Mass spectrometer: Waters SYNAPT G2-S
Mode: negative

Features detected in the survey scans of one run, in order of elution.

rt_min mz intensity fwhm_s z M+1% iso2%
11.17 361.164 1.5e3 10 1 19 -
11.17 379.154 9.3e2 17 - - -
11.17 282.991 5.2e2 10 - - -
11.17 377.137 4.0e2 12 - - -
11.17 433.094 3.9e2 8 - - -
11.17 173.998 3.5e2 22 - - -
11.17 332.922 2.5e2 10 - - -
11.17 440.955 2.3e2 16 - - -
11.19 411.091 3.2e2 14 - - -
11.19 551.045 3.0e2 23 - - -
11.19 461.087 2.7e2 8 - - -
11.19 449.068 2.4e2 9 - - -
11.19 199.006 2.1e2 10 - - -
11.21 351.136 3.4e2 9 - - -
11.21 218.998 2.5e2 6 - - -
11.23 485.275 1.8e3 11 1 28 9
11.23 529.301 1.2e3 12 1 33 -
11.23 573.327 5.4e2 7 - - -
11.23 183.011 3.3e2 14 - - -
11.23 617.352 2.7e2 8 - - -
11.25 380.157 2.8e2 27 - - -
11.25 218.986 2.8e2 15 - - -
11.25 328.128 2.3e2 29 - - -
11.26 313.175 3.2e2 15 - - -
11.28 129.976 5.1e2 23 - - -
11.28 555.039 2.4e2 14 - - -
11.28 153.019 2.2e2 21 - - -
11.30 491.357 3.0e2 13 - - -
11.30 238.931 2.2e2 13 - - -
11.30 208.990 2.1e2 19 - - -
11.33 541.023 2.2e2 6 - - -
11.35 186.930 2.3e2 18 - - -
11.35 230.997 2.2e2 17 - - -
11.38 206.897 2.2e2 15 - - -
11.39 367.214 9.3e2 11 1 21 -
11.39 904.588 8.9e2 5 - - -
11.39 274.884 2.8e2 23 - - -
11.39 320.034 2.5e2 26 - - -
11.41 342.141 2.9e2 17 - - -
11.41 332.919 2.5e2 13 - - -
11.45 335.189 4.1e2 14 - - -
11.45 218.995 2.4e2 12 - - -
11.45 144.045 2.1e2 16 - - -
11.45 378.010 2.1e2 6 - - -
11.46 411.236 5.8e2 5 - - -
11.48 407.185 2.1e2 12 - - -
11.48 400.907 2.1e2 15 - - -
11.50 397.330 7.2e2 4 - - -
11.50 497.251 5.9e2 4 - - -
11.51 411.240 7.4e2 11 1 24 -
11.53 173.997 2.7e2 6 - - -
11.53 353.031 2.5e2 23 - - -
11.53 382.170 2.4e2 15 - - -
11.56 307.194 1.9e3 13 - - -
11.56 405.192 4.1e2 8 - - -
11.56 168.989 3.3e2 19 - - -
11.58 118.925 3.7e2 19 - - -
11.58 236.961 2.9e2 6 - - -
11.58 283.263 2.9e2 15 - - -
11.61 411.217 2.2e3 5 1 36 -
11.61 383.143 3.5e2 17 - - -
11.61 455.266 3.0e2 11 - - -
11.61 323.040 2.5e2 7 - - -
11.61 238.931 2.4e2 7 - - -
11.61 425.107 2.1e2 14 - - -
11.63 308.197 3.3e2 15 - - -
11.63 186.113 2.7e2 31 - - -
11.63 378.011 2.5e2 27 - - -
11.63 255.232 2.3e2 15 - - -
11.65 326.186 3.0e3 21 - - -
11.65 530.065 3.3e2 37 - - -
11.65 394.170 2.5e2 9 - - -
11.65 199.007 2.1e2 21 - - -
11.66 340.201 2.7e2 7 - - -
11.66 204.981 2.1e2 10 - - -
11.68 128.929 3.9e2 13 - - -
11.68 867.526 2.2e2 8 - - -
11.68 328.184 2.1e2 20 - - -
11.70 409.141 3.5e2 25 - - -
11.71 393.169 7.9e2 27 1 25 -
11.78 118.925 4.9e2 4 - - -
11.78 193.087 3.9e2 18 - - -
11.78 179.071 2.3e2 11 - - -
11.78 297.243 2.1e2 22 - - -
11.79 362.236 4.2e2 21 - - -
11.79 327.190 4.1e2 19 - - -
11.81 248.960 8.5e2 33 - - -
11.81 233.972 3.2e2 37 - - -
11.81 259.994 2.9e2 38 - - -
11.81 253.051 2.7e2 14 - - -
11.81 209.079 2.7e2 33 - - -
11.83 282.990 4.6e2 33 - - -
11.83 306.917 2.5e2 21 - - -
11.83 653.489 2.1e2 8 - - -
11.86 411.346 3.9e2 6 - - -
11.86 310.177 2.3e2 18 - - -
11.88 441.247 3.3e2 15 - - -
11.88 695.540 2.6e2 16 - - -
11.90 342.144 2.7e2 34 - - -
11.90 441.255 2.6e2 13 - - -
11.90 327.184 2.4e2 16 - - -
11.90 208.990 2.0e2 31 - - -
11.93 129.976 4.4e2 25 - - -
11.94 349.204 6.6e2 10 - - -
11.94 599.316 2.1e2 47 - - -
11.96 481.296 7.2e2 8 1 45 -
11.96 439.952 3.0e2 10 - - -
11.96 353.034 2.8e2 25 - - -
11.96 418.025 2.3e2 19 - - -
11.98 257.047 4.0e2 38 - - -
11.98 438.976 3.0e2 45 - - -
11.99 172.098 2.8e2 32 - - -
11.99 425.232 2.6e2 6 - - -
11.99 220.954 2.5e2 7 - - -
11.99 238.933 2.4e2 8 - - -
12.01 351.219 5.4e2 12 - - -
12.03 321.209 2.6e3 18 1 20 9
12.03 118.926 4.1e2 10 - - -
12.03 218.986 2.7e2 20 - - -
12.03 255.232 2.5e2 14 - - -
12.05 425.255 1.3e3 14 1 27 -
12.05 341.141 9.0e2 20 - - -
12.05 208.495 2.2e2 13 - - -
12.06 306.919 2.6e2 31 - - -
12.06 145.924 2.1e2 18 - - -
12.08 201.000 5.5e2 10 - - -
12.11 723.577 3.8e2 6 - - -
12.11 551.043 3.6e2 26 - - -
12.13 187.097 4.0e2 20 - - -
12.13 379.156 3.9e2 18 - - -
12.14 469.279 8.3e2 13 1 29 -
12.14 193.087 5.7e2 11 - - -
12.14 304.974 2.6e2 10 - - -
12.14 206.986 2.2e2 45 - - -
12.14 348.998 2.0e2 16 - - -
12.16 157.012 3.9e2 18 - - -
12.16 294.183 3.6e2 7 - - -
12.16 681.524 3.2e2 19 - - -
12.18 340.201 9.3e2 29 - - -
12.18 407.185 3.6e2 25 - - -
12.18 228.010 2.7e2 22 - - -
12.18 776.496 2.7e2 6 - - -
12.18 248.972 2.1e2 24 - - -
12.19 212.985 2.5e2 41 - - -
12.19 283.263 2.0e2 29 - - -
12.21 513.306 3.6e2 15 - - -
12.21 267.144 2.1e2 22 - - -
12.23 153.020 2.3e2 18 - - -
12.23 208.990 2.2e2 42 - - -
12.25 146.965 4.1e2 8 - - -
12.25 335.224 3.0e2 19 - - -
12.25 204.981 2.2e2 27 - - -
12.26 322.045 5.8e2 34 - - -
12.26 312.171 3.8e2 10 - - -
12.31 341.196 3.4e2 21 - - -
12.31 400.905 2.9e2 8 - - -
12.31 865.495 2.7e2 14 - - -
12.31 382.168 2.3e2 20 - - -
12.33 213.015 2.7e2 55 - - -
12.33 328.127 2.7e2 16 - - -
12.33 370.172 2.2e2 14 - - -
12.34 440.954 3.3e2 9 - - -
12.34 395.245 3.3e2 13 - - -
12.34 709.553 2.9e2 13 - - -
12.36 354.142 4.9e2 8 - - -
12.36 922.602 4.7e2 4 - - -
12.36 357.159 4.5e2 5 - - -
12.36 294.181 3.8e2 21 - - -
12.36 805.616 2.8e2 12 - - -
12.38 770.502 4.9e2 7 - - -
12.38 335.024 2.1e2 27 - - -
12.39 481.296 4.1e2 10 - - -
12.41 339.125 2.5e2 19 - - -
12.41 196.983 2.0e2 6 - - -
12.43 381.171 1.0e3 28 - - -
12.43 344.153 2.5e2 7 - - -
12.43 342.142 2.4e2 9 - - -
12.43 299.259 2.0e2 8 - - -
12.45 266.150 4.6e2 13 - - -
12.45 481.292 4.3e2 13 - - -
12.45 244.975 3.6e2 41 - - -
12.45 640.614 3.5e2 8 1 59 -
12.45 777.496 2.2e2 11 - - -
12.45 771.507 2.2e2 11 - - -
12.45 416.876 2.1e2 18 - - -
12.47 218.996 2.3e2 28 - - -
12.47 310.175 2.2e2 25 - - -
12.49 365.234 7.5e2 13 1 37 -
12.49 184.097 2.4e2 18 - - -
12.49 176.013 2.2e2 21 - - -
12.51 268.036 2.5e2 32 - - -
12.51 238.931 2.2e2 40 - - -
12.53 320.934 2.5e2 8 - - -
12.54 776.490 3.8e2 34 - - -
12.54 325.111 2.3e2 26 - - -
12.54 439.268 2.2e2 13 - - -
12.56 297.151 3.3e2 36 - - -
12.56 228.982 2.3e2 6 - - -
12.58 369.171 4.3e2 28 - - -
12.58 353.161 3.1e2 31 - - -
